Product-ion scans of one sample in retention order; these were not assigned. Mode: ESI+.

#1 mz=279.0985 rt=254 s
80.9480 15%
87.0442 5%
149.0239 15%
219.0568 20%
279.0944 100%

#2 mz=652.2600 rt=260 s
201.0187 26%
219.0286 16%
222.0548 15%
255.0289 21%
268.0605 19%
312.0500 100%
328.1008 33%
330.0602 24%
337.0791 55%
338.0822 49%
379.1628 24%
523.2188 35%
577.2249 16%
652.2588 100%

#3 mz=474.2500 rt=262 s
81.0700 3%
85.0284 3%
107.0854 3%
111.0432 5%
119.0856 100%
123.1165 2%
129.0546 8%
133.0649 29%
135.0806 11%
147.0652 22%
149.0597 7%
295.1172 3%
386.1948 3%
429.1902 8%

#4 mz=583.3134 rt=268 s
93.9519 2%
202.1079 3%
251.1179 6%
343.1299 23%
495.2019 9%
583.3203 100%

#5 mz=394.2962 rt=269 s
180.1385 14%
236.1647 3%
240.1960 2%
268.1907 97%
394.2958 100%

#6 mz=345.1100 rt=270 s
150.0553 23%
165.0422 6%
166.0504 19%
180.0657 100%
202.1105 5%
224.0556 75%
312.0727 8%
313.1068 4%
327.0967 78%
345.1085 70%

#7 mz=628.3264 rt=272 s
81.0700 4%
107.0855 4%
147.1164 3%
168.0835 7%
231.0438 17%
264.1413 11%
284.1203 5%
291.1617 3%
296.1676 48%
382.2413 7%
412.2026 39%
446.5178 3%
481.2733 100%
539.2793 13%

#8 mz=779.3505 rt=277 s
91.9305 5%
151.1121 7%
231.0429 22%
275.2000 7%
282.7713 6%
296.1675 21%
316.1532 10%
364.2291 7%
398.1872 25%
442.6891 5%
457.0683 7%
467.2572 100%
704.3220 9%
737.9883 6%

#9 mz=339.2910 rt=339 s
79.0545 8%
81.0702 27%
83.0856 29%
93.0701 13%
95.0857 32%
97.1013 21%
107.0854 14%
109.1015 21%
121.1010 20%
125.0598 12%
135.1174 16%
153.0541 14%
171.0653 23%
339.2950 100%

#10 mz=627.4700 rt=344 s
216.1393 18%
218.1543 8%
234.1484 13%
244.1340 24%
262.1438 25%
272.1273 4%
280.1539 13%
283.2628 18%
284.2666 20%
290.1381 16%
308.1489 100%
326.1591 8%
463.3014 9%
522.3986 18%

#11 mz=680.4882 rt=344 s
93.0701 4%
135.1172 5%
184.0736 35%
277.2160 5%
327.0780 16%
383.1414 28%
439.2040 52%
495.2660 100%
545.3851 5%
551.3287 57%
551.5065 6%
607.3915 58%
627.4647 4%
663.4546 34%

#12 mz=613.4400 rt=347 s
89.0597 4%
164.1066 3%
202.1229 4%
208.1334 46%
230.1174 5%
248.1280 14%
250.1438 100%
252.1229 4%
276.1225 5%
294.1334 61%
306.2061 31%
312.1441 26%
350.1962 31%
501.3558 4%

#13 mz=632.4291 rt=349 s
107.0857 4%
165.0913 3%
193.0861 14%
211.0967 100%
248.1274 3%
266.1390 4%
271.1173 7%
293.1727 3%

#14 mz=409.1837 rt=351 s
81.0700 3%
85.0646 3%
95.0857 10%
116.0530 68%
123.1172 3%
172.1156 100%
204.0880 16%
391.3579 16%

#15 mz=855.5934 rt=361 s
264.9533 5%
268.1694 7%
286.1813 5%
287.1660 5%
296.1642 9%
314.1748 32%
332.1853 25%
342.1695 19%
360.1806 30%
378.1914 100%
420.1982 5%
434.2520 8%
494.2737 7%
629.1376 5%

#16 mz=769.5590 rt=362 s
195.0027 12%
242.1540 26%
243.1384 12%
260.1644 18%
261.1488 7%
270.1486 24%
288.1593 36%
298.1427 6%
306.1699 29%
316.1544 22%
334.1649 87%
352.1759 100%
390.2301 4%
408.2383 32%

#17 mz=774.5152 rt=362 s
184.0732 3%
215.1436 3%
242.1544 10%
270.1481 4%
288.1592 10%
297.1325 3%
306.1691 4%
334.1637 5%
352.1747 4%
486.2822 3%
627.7355 3%
654.4678 3%
714.4888 16%
774.5117 100%

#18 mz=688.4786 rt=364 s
207.1026 2%
216.1384 6%
217.1230 2%
244.1336 5%
253.1077 10%
262.1434 2%
271.1165 2%
290.1393 5%
308.1491 8%
404.2061 5%
516.3304 11%
576.3516 4%
628.4539 14%
688.4766 100%

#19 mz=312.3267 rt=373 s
90.9766 12%
107.9672 6%
158.9644 4%
239.1486 6%
312.3257 100%

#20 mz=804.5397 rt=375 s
81.0702 3%
86.0966 12%
95.0855 3%
146.9820 31%
559.2869 2%
599.5034 3%
621.4852 13%
736.5341 100%
745.4794 11%
804.5484 9%

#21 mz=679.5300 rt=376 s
233.1283 9%
279.1320 51%
297.1436 13%
335.1959 48%
353.2075 8%
391.2587 100%
393.8181 6%
409.2706 26%
435.9701 6%
465.3318 13%
521.3923 24%
595.4635 8%
636.4420 6%
679.5253 39%

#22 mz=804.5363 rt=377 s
81.0701 3%
86.0966 17%
146.9816 37%
184.2072 3%
242.8378 3%
293.3521 3%
325.7433 3%
373.2214 3%
399.4559 3%
474.8393 3%
621.4860 21%
736.4045 4%
736.5337 100%
745.4789 5%

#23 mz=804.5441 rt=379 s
86.0966 32%
119.1437 5%
139.9722 7%
146.9818 73%
183.0318 6%
580.5905 7%
599.5028 7%
603.1336 6%
621.4838 57%
715.1479 6%
736.5352 100%
745.4785 24%
804.5498 13%

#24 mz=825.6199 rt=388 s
242.1536 19%
243.1372 5%
260.1648 20%
261.1483 5%
270.1486 21%
288.1572 31%
298.1423 5%
306.1694 27%
316.1535 7%
334.1277 6%
334.1647 81%
352.1757 100%
417.6614 4%
449.5234 5%

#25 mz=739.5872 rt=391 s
150.0904 2%
216.1377 14%
217.1235 2%
234.1485 9%
244.1332 20%
262.1436 14%
272.1277 4%
280.1544 7%
290.1395 16%
308.1487 100%
310.7906 2%
326.1585 8%
420.2692 3%
438.2857 4%

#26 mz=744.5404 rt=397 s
131.1668 6%
233.7932 7%
250.7310 7%
251.0921 13%
280.1558 9%
572.3922 9%
654.9313 7%
684.5211 10%
744.5396 100%

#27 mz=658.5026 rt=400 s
111.0441 3%
227.0911 14%
316.2059 3%
326.7950 3%
434.2496 12%
451.5514 3%
546.3765 24%
658.5006 100%

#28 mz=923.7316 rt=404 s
242.1547 7%
244.1686 8%
270.1479 11%
288.1600 7%
290.1771 7%
298.1420 11%
316.1541 26%
334.1638 9%
339.8544 6%
344.1476 8%
362.1604 80%
380.1711 100%
537.4843 6%
537.5765 8%

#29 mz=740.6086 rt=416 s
115.0387 4%
125.0235 5%
147.0446 4%
149.0600 64%
171.1992 3%
177.0546 13%
193.0494 11%
195.0654 12%
221.0452 39%
239.0553 100%
257.0652 45%
543.8650 3%

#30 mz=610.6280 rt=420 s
150.8276 3%
229.1341 3%
237.9522 4%
281.2944 29%
282.2792 100%
299.3060 25%
309.3259 33%
310.3100 85%
327.3358 20%
388.1805 4%
481.5243 3%
565.5684 35%

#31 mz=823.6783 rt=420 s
89.0569 5%
230.1186 8%
232.1337 12%
248.1275 8%
250.1432 53%
276.1236 14%
278.1379 100%
299.3657 6%
304.1178 28%
322.1293 74%
340.1407 31%
755.4636 26%

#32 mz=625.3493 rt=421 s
90.9766 3%
95.8782 3%
109.1011 11%
134.9819 19%
156.9351 3%
216.9703 4%
356.0836 3%
357.1709 3%
415.1201 3%
513.3555 100%
625.3444 20%

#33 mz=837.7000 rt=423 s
169.0501 19%
218.1541 29%
244.1336 51%
246.1491 45%
262.1421 7%
290.1388 42%
318.1343 25%
336.1444 100%
354.1568 8%
506.6079 5%

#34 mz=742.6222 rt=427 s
123.0808 4%
141.0550 5%
151.0760 24%
167.0714 4%
169.0495 35%
169.0859 10%
195.0648 25%
197.0811 30%
223.0606 19%
241.0709 100%
241.0943 4%
259.0810 13%
330.6565 3%
565.0629 3%

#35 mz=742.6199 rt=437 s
88.1171 3%
141.0546 4%
151.0759 28%
153.9666 3%
167.0700 5%
169.0497 30%
169.0859 6%
177.0553 6%
195.0654 33%
197.0806 28%
199.7934 3%
223.0607 25%
241.0708 100%
259.0809 11%

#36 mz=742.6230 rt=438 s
123.0807 4%
141.0543 3%
145.0284 3%
151.0757 22%
167.0695 3%
169.0494 34%
169.0860 9%
179.0701 9%
195.0651 24%
197.0813 23%
223.0600 25%
241.0708 100%
259.0807 12%
319.3892 3%

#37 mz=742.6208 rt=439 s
123.0807 4%
141.0544 3%
151.0755 16%
155.0704 3%
167.0703 4%
169.0499 33%
169.0863 9%
179.0704 5%
195.0654 22%
197.0806 20%
223.0616 15%
241.0707 100%
259.0817 15%
299.7889 2%

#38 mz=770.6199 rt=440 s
81.0701 4%
90.9766 3%
93.0700 5%
95.0854 4%
121.1013 5%
158.9636 6%
195.0032 4%
226.9517 14%
250.2529 9%
262.2528 100%
280.2612 7%
572.5395 20%
574.5586 4%
590.5500 10%

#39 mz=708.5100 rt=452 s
327.0762 13%
367.1874 3%
383.1403 28%
439.2034 52%
495.2658 100%
532.2048 3%
551.3286 56%
607.3906 52%
640.4963 15%
663.4563 38%

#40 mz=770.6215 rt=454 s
81.0699 4%
90.9766 15%
94.0651 4%
135.1169 3%
158.9644 26%
195.0029 15%
226.9518 53%
245.2269 3%
250.2534 8%
262.2529 100%
280.2637 5%
362.9260 13%
572.5365 23%
590.5507 5%

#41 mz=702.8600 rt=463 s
90.9767 33%
158.9642 49%
226.9517 100%
294.9379 4%
362.9266 19%
430.9148 6%

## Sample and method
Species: Zea mays, Bacillus subtilis
MS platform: Q-Exactive
Preparation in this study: Plant tissue extracts analysed by untargeted LC-MS/MS on a Q-Exactive.
Sample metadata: time: time point T4; material: sprout
Title: Corn Time Laps II
